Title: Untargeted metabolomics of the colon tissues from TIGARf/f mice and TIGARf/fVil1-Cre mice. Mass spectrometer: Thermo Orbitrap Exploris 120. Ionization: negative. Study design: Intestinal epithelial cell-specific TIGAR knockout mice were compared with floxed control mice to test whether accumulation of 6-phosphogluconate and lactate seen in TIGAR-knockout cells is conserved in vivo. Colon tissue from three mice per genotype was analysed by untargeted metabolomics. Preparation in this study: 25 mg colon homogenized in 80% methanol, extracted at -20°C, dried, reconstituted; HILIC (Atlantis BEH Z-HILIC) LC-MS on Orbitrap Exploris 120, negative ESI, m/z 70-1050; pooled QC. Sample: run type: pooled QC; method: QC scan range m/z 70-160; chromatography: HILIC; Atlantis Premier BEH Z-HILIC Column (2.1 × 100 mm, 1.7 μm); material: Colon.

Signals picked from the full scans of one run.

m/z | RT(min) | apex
101.0608 | 2.68 | 7.7e4
123.0312 | 2.68 | 8.0e3
94.9806 | 2.69 | 4.8e4
93.0345 | 2.69 | 6.6e3
119.0170 | 2.70 | 8.9e4
123.9021 | 2.70 | 6.5e4
116.0254 | 2.70 | 2.1e4
109.0158 | 2.71 | 6.0e4
151.0611 | 2.71 | 1.6e4
115.0765 | 2.71 | 6.2e3
112.9858 | 2.72 | 6.2e4
114.0562 | 2.72 | 4.1e4
148.0437 | 2.72 | 3.1e4
98.9490 | 2.72 | 1.0e5
94.0298 | 2.72 | 9.5e3
100.0404 | 2.72 | 7.9e3
104.0129 | 2.74 | 7.8e4
101.0608 | 2.74 | 7.4e4
103.0400 | 2.74 | 2.8e4
123.0311 | 2.74 | 8.5e3
151.0402 | 2.75 | 5.8e3
92.0344 | 2.76 | 4.7e3
134.8946 | 2.76 | 1.1e5
112.9856 | 2.76 | 7.0e4
75.0088 | 2.76 | 6.1e4
93.0238 | 2.76 | 8.8e3
120.0385 | 2.76 | 8.1e3
112.0562 | 2.76 | 4.8e3
116.9339 | 2.77 | 1.2e4
83.0269 | 2.77 | 6.4e3
112.0573 | 2.77 | 5.3e3
130.0873 | 2.78 | 7.4e4
112.9225 | 2.78 | 4.6e4
114.0560 | 2.78 | 4.4e4
94.0298 | 2.78 | 7.0e3
112.0537 | 2.79 | 1.3e4
129.0194 | 2.79 | 1.2e4
119.9471 | 2.80 | 9.0e4
101.0608 | 2.80 | 7.1e4
80.9168 | 2.80 | 2.8e4
78.9189 | 2.80 | 2.5e4
134.8946 | 2.80 | 1.1e5
118.0159 | 2.80 | 9.3e4
79.0176 | 2.80 | 4.1e4
129.0557 | 2.80 | 2.8e4
146.9597 | 2.80 | 2.0e4
111.0311 | 2.80 | 1.2e4
122.0247 | 2.80 | 1.0e4
114.0240 | 2.80 | 7.5e3
109.0155 | 2.81 | 7.9e4
108.0315 | 2.82 | 5.3e4
148.9801 | 2.82 | 1.5e4
141.0301 | 2.82 | 5.3e3
87.0087 | 2.83 | 7.3e4
112.0153 | 2.83 | 6.4e4
71.0138 | 2.83 | 6.3e4
90.0097 | 2.83 | 4.4e4
115.0208 | 2.83 | 4.0e4
146.9829 | 2.83 | 3.9e4
129.0167 | 2.83 | 1.4e4
123.0311 | 2.83 | 1.3e4
133.0312 | 2.83 | 8.3e3
84.0221 | 2.83 | 6.5e3
97.0295 | 2.83 | 4.9e3
121.0156 | 2.83 | 1.2e5
145.0268 | 2.83 | 1.2e5
104.0128 | 2.83 | 1.1e5
136.0264 | 2.83 | 7.0e4
92.0128 | 2.83 | 6.0e4
92.0254 | 2.83 | 5.7e4
79.0176 | 2.83 | 5.2e4
116.9340 | 2.83 | 1.2e4
148.9911 | 2.83 | 7.5e3
157.0507 | 2.83 | 4.8e3
116.0717 | 2.84 | 4.4e4
106.0285 | 2.84 | 4.0e4
122.0346 | 2.84 | 2.9e4
128.0126 | 2.84 | 5.4e3
111.0202 | 2.85 | 1.3e5
104.0131 | 2.85 | 1.1e5
85.9996 | 2.85 | 7.4e4
75.0087 | 2.85 | 6.2e4
110.0360 | 2.85 | 2.1e4
118.0159 | 2.86 | 1.3e5
121.0156 | 2.86 | 1.2e5
101.0607 | 2.86 | 6.6e4
103.0176 | 2.86 | 2.7e4
74.0247 | 2.86 | 1.0e5
136.0264 | 2.86 | 6.2e4
121.9440 | 2.86 | 3.7e4
127.0149 | 2.86 | 3.3e4
94.0298 | 2.86 | 9.4e3
150.0056 | 2.86 | 6.7e3
138.0423 | 2.86 | 4.7e3
134.8946 | 2.87 | 1.2e5
119.0170 | 2.87 | 9.1e4
92.0128 | 2.87 | 5.5e4
119.0364 | 2.87 | 3.1e4
123.0312 | 2.87 | 9.7e3
108.9907 | 2.87 | 5.9e3
128.0127 | 2.87 | 4.9e3
112.9993 | 2.88 | 4.6e4
148.0139 | 2.88 | 4.9e3
119.9471 | 2.89 | 8.5e4
103.0175 | 2.89 | 2.3e4
124.9913 | 2.89 | 9.7e3
75.0088 | 2.89 | 6.6e4
79.0176 | 2.89 | 4.5e4
100.9461 | 2.89 | 3.4e4
148.0628 | 2.89 | 5.5e3
104.0128 | 2.90 | 9.1e4
119.9470 | 2.90 | 8.8e4
114.0244 | 2.90 | 4.7e3
73.0295 | 2.91 | 1.2e5
118.0159 | 2.91 | 1.1e5
112.9225 | 2.91 | 4.7e4
94.9806 | 2.91 | 4.5e4
99.9258 | 2.91 | 3.8e4
109.0156 | 2.92 | 9.4e4
93.0094 | 2.92 | 4.6e4
103.0176 | 2.92 | 2.2e4
146.9583 | 2.92 | 1.9e4
93.0165 | 2.92 | 6.3e3
112.0463 | 2.92 | 6.0e3
131.0350 | 2.92 | 5.2e3
126.0309 | 2.93 | 1.2e5
98.9490 | 2.93 | 9.9e4
101.0608 | 2.93 | 7.1e4
112.0406 | 2.93 | 1.4e4
74.0247 | 2.94 | 9.7e4
130.0873 | 2.94 | 6.7e4
117.9287 | 2.94 | 3.0e4
123.0312 | 2.94 | 9.6e3
146.0823 | 2.94 | 7.5e3
94.0298 | 2.95 | 9.5e3
90.0279 | 2.95 | 7.7e4
134.0498 | 2.95 | 5.2e3
122.0346 | 2.96 | 2.3e4
145.0268 | 2.97 | 9.8e4
75.0088 | 2.97 | 6.7e4
136.0264 | 2.97 | 5.3e4
112.9225 | 2.97 | 4.8e4
74.0247 | 2.98 | 9.5e4
112.9856 | 2.98 | 6.6e4
132.8678 | 2.98 | 4.2e4
83.0265 | 2.98 | 1.1e4
118.0298 | 2.98 | 8.0e3
112.0233 | 2.99 | 8.4e3
134.8946 | 2.99 | 1.3e5
114.0563 | 2.99 | 4.2e4
116.9340 | 2.99 | 1.2e4
112.9856 | 3.00 | 7.4e4
116.0717 | 3.00 | 5.4e4
79.0176 | 3.00 | 4.3e4
74.0247 | 3.01 | 1.0e5
90.0281 | 3.02 | 6.1e4
100.9461 | 3.02 | 3.4e4
118.9269 | 3.02 | 8.5e3
136.0264 | 3.03 | 5.3e4
114.0560 | 3.03 | 4.6e4
73.0295 | 3.03 | 7.0e4
92.0254 | 3.03 | 5.3e4
79.0176 | 3.03 | 3.9e4
132.8678 | 3.03 | 3.7e4
103.0176 | 3.03 | 2.2e4
114.9206 | 3.03 | 1.6e4
134.8946 | 3.04 | 1.3e5
139.9846 | 3.04 | 6.5e4
92.0128 | 3.04 | 4.8e4
122.0345 | 3.04 | 2.1e4
141.9803 | 3.04 | 6.6e3
126.0309 | 3.05 | 1.2e5
119.0174 | 3.05 | 8.9e4
123.9021 | 3.05 | 6.3e4
116.9340 | 3.05 | 1.1e4
118.0300 | 3.05 | 9.7e3
145.0268 | 3.06 | 1.1e5
109.0156 | 3.06 | 7.8e4
108.0316 | 3.06 | 4.5e4
111.0312 | 3.06 | 1.1e4
83.0273 | 3.06 | 6.4e3
94.9806 | 3.07 | 4.7e4
127.8974 | 3.07 | 1.0e4
94.0299 | 3.07 | 8.9e3
136.0264 | 3.08 | 4.9e4
123.0311 | 3.08 | 8.9e3
104.0130 | 3.09 | 8.3e4
112.9225 | 3.09 | 4.5e4
121.9440 | 3.09 | 3.6e4
146.9587 | 3.09 | 1.9e4
112.0465 | 3.09 | 5.5e3
126.0309 | 3.10 | 1.2e5
98.9490 | 3.10 | 9.7e4
99.9258 | 3.10 | 3.5e4
94.0298 | 3.10 | 7.9e3
123.9021 | 3.11 | 6.2e4
112.9225 | 3.11 | 4.7e4
94.9806 | 3.11 | 4.5e4
71.0138 | 3.11 | 3.1e4
131.0350 | 3.11 | 5.7e3
118.0159 | 3.12 | 9.8e4
79.0176 | 3.12 | 3.8e4
103.0401 | 3.12 | 2.8e4
103.0176 | 3.12 | 2.2e4
116.9340 | 3.12 | 1.2e4
112.0567 | 3.12 | 5.0e3
132.8678 | 3.13 | 4.0e4
98.0248 | 3.13 | 5.5e4
79.0176 | 3.14 | 3.9e4
85.0009 | 3.14 | 5.6e3
92.0128 | 3.15 | 4.5e4
123.9021 | 3.16 | 6.0e4
75.0088 | 3.17 | 7.2e4
136.0265 | 3.17 | 4.9e4
121.0156 | 3.17 | 9.8e4
109.0156 | 3.17 | 7.8e4
116.0717 | 3.17 | 7.0e4
92.0254 | 3.17 | 5.0e4
99.9258 | 3.17 | 4.2e4
146.9585 | 3.17 | 1.9e4
141.0261 | 3.17 | 1.6e4
126.0309 | 3.18 | 1.2e5
130.0873 | 3.18 | 6.3e4
131.0350 | 3.19 | 5.4e3
74.0247 | 3.20 | 1.0e5
85.9996 | 3.20 | 6.5e4
112.0153 | 3.20 | 5.8e4
112.9225 | 3.20 | 4.5e4
123.0312 | 3.20 | 9.1e3
114.9493 | 3.20 | 8.3e3
112.9993 | 3.21 | 3.5e4
94.0298 | 3.21 | 7.5e3
116.0717 | 3.21 | 6.1e4
130.0873 | 3.22 | 6.5e4
92.0128 | 3.22 | 4.4e4
143.9156 | 3.22 | 3.2e4
104.0128 | 3.23 | 8.2e4
90.0280 | 3.23 | 4.5e4
145.0268 | 3.24 | 9.8e4
85.0077 | 3.24 | 5.0e3
98.9490 | 3.25 | 1.0e5
118.0159 | 3.25 | 9.6e4
136.0264 | 3.25 | 5.4e4
92.0254 | 3.25 | 5.1e4
112.9225 | 3.25 | 4.9e4
108.0316 | 3.25 | 4.1e4
121.9440 | 3.25 | 3.5e4
99.9258 | 3.25 | 3.4e4
125.0432 | 3.25 | 3.4e4
112.9993 | 3.25 | 3.4e4
110.0248 | 3.25 | 1.6e4
112.9859 | 3.26 | 6.3e4
100.0040 | 3.26 | 7.5e3
85.9996 | 3.28 | 6.8e4
121.9440 | 3.28 | 3.7e4
118.9183 | 3.28 | 8.4e3
75.0087 | 3.28 | 7.5e4
112.9856 | 3.28 | 6.9e4
130.0873 | 3.28 | 6.7e4
111.0312 | 3.28 | 1.3e4
126.0309 | 3.29 | 1.2e5
71.0138 | 3.29 | 3.0e4
74.0247 | 3.30 | 1.0e5
94.9806 | 3.30 | 4.9e4
116.9340 | 3.30 | 1.2e4
118.0299 | 3.30 | 7.9e3
146.9588 | 3.31 | 2.7e4
146.9591 | 3.31 | 2.0e4
158.0822 | 3.31 | 6.1e3
112.9856 | 3.31 | 7.4e4
101.0608 | 3.31 | 6.4e4
92.0128 | 3.31 | 4.8e4
123.0311 | 3.31 | 9.4e3
103.0400 | 3.32 | 5.7e4
112.9225 | 3.32 | 4.7e4
112.9993 | 3.32 | 3.9e4
75.0088 | 3.33 | 8.0e4
109.0158 | 3.33 | 6.8e4
123.9021 | 3.33 | 6.0e4
118.9926 | 3.33 | 6.3e3
146.9736 | 3.34 | 1.7e4
114.0561 | 3.35 | 6.3e4
94.0299 | 3.35 | 9.4e3
89.0278 | 3.35 | 9.1e3
146.9760 | 3.35 | 6.8e3
119.9472 | 3.35 | 9.5e4
92.0128 | 3.35 | 4.4e4
122.0346 | 3.35 | 2.3e4
131.0349 | 3.35 | 6.4e3
97.0295 | 3.35 | 4.7e3
123.0311 | 3.36 | 9.6e3
75.0088 | 3.37 | 7.6e4
129.0193 | 3.37 | 1.1e4
118.0299 | 3.37 | 8.0e3
147.0117 | 3.37 | 5.3e3
141.0595 | 3.37 | 5.3e3
112.0564 | 3.37 | 5.0e3
108.0315 | 3.38 | 4.0e4
112.9993 | 3.38 | 3.7e4
122.0247 | 3.38 | 1.3e4
94.0298 | 3.38 | 9.3e3
112.0465 | 3.38 | 5.2e3
98.9490 | 3.39 | 1.0e5
109.0158 | 3.39 | 6.9e4
146.9598 | 3.39 | 2.3e4
111.0312 | 3.39 | 1.1e4
131.0349 | 3.39 | 5.5e3
119.9470 | 3.40 | 9.9e4
75.0087 | 3.40 | 8.2e4
130.0874 | 3.40 | 6.4e4
123.0311 | 3.40 | 9.2e3
127.0342 | 3.40 | 7.2e3
123.0087 | 3.41 | 5.7e3
85.9996 | 3.42 | 5.9e4
135.0424 | 3.42 | 1.3e5
89.0280 | 3.42 | 8.7e3
98.9490 | 3.43 | 1.1e5
103.0401 | 3.43 | 2.4e4
116.0254 | 3.43 | 2.1e4
144.0666 | 3.43 | 1.3e4
129.0193 | 3.43 | 1.1e4
156.9445 | 3.43 | 5.7e3
112.9225 | 3.44 | 4.6e4
118.0299 | 3.44 | 7.8e3
112.9856 | 3.45 | 6.9e4
108.0316 | 3.45 | 4.5e4
126.0309 | 3.45 | 1.1e5
109.0158 | 3.45 | 6.7e4
94.9806 | 3.45 | 4.9e4
104.0131 | 3.46 | 7.4e4
79.0175 | 3.46 | 4.0e4
146.9719 | 3.47 | 1.9e4
116.9337 | 3.47 | 1.1e4
80.0016 | 3.48 | 1.3e5
121.9440 | 3.48 | 7.9e4
123.9021 | 3.48 | 7.2e4
112.9856 | 3.48 | 7.0e4
141.0226 | 3.48 | 3.2e4
141.0285 | 3.48 | 5.1e3
132.9002 | 3.49 | 9.4e4
137.8917 | 3.49 | 6.7e4
100.9259 | 3.49 | 9.3e3
146.8634 | 3.50 | 1.3e5
109.0156 | 3.50 | 1.0e5
80.9650 | 3.50 | 8.8e4
111.0311 | 3.50 | 1.4e4
111.9374 | 3.50 | 6.5e3
92.0128 | 3.51 | 8.1e4
114.0561 | 3.51 | 6.0e4
100.9461 | 3.51 | 5.0e4
85.0295 | 3.51 | 4.1e4
103.0176 | 3.51 | 3.6e4
72.9931 | 3.51 | 3.6e4
156.8658 | 3.51 | 3.6e4
157.8625 | 3.51 | 3.5e4
114.9340 | 3.51 | 2.8e4
109.9421 | 3.51 | 2.0e4
110.9260 | 3.51 | 9.7e3
142.9987 | 3.51 | 6.0e3
124.0154 | 3.51 | 5.4e3
96.9696 | 3.51 | 1.3e5
119.0236 | 3.51 | 1.1e5
138.8901 | 3.51 | 1.1e5
103.9732 | 3.51 | 1.0e5
132.8864 | 3.51 | 9.8e4
78.9590 | 3.51 | 9.7e4
79.0176 | 3.51 | 8.2e4
92.0254 | 3.51 | 8.0e4
112.9993 | 3.51 | 6.9e4
146.8668 | 3.51 | 5.8e4
144.8697 | 3.51 | 5.2e4
71.0138 | 3.51 | 5.0e4
115.0037 | 3.51 | 4.9e4
107.0125 | 3.51 | 3.7e4
129.0193 | 3.51 | 3.6e4
76.9542 | 3.51 | 3.3e4
149.0344 | 3.51 | 3.2e4
131.8899 | 3.51 | 3.1e4
105.9703 | 3.51 | 3.1e4
88.9881 | 3.51 | 3.0e4
152.8836 | 3.51 | 2.9e4
108.9020 | 3.51 | 2.9e4
146.9343 | 3.51 | 2.7e4
78.9513 | 3.51 | 2.5e4
74.9619 | 3.51 | 2.5e4
111.0088 | 3.51 | 2.4e4
150.8867 | 3.51 | 2.1e4
152.9367 | 3.51 | 1.6e4
107.0363 | 3.51 | 1.6e4
148.8637 | 3.51 | 1.6e4
137.9452 | 3.51 | 1.6e4
118.9269 | 3.51 | 1.5e4
148.9312 | 3.51 | 1.4e4
159.9056 | 3.51 | 1.4e4
140.9865 | 3.51 | 1.3e4
132.0311 | 3.51 | 1.2e4
154.8808 | 3.51 | 1.2e4
102.0197 | 3.51 | 1.0e4
125.8923 | 3.51 | 8.9e3
127.8737 | 3.51 | 8.5e3
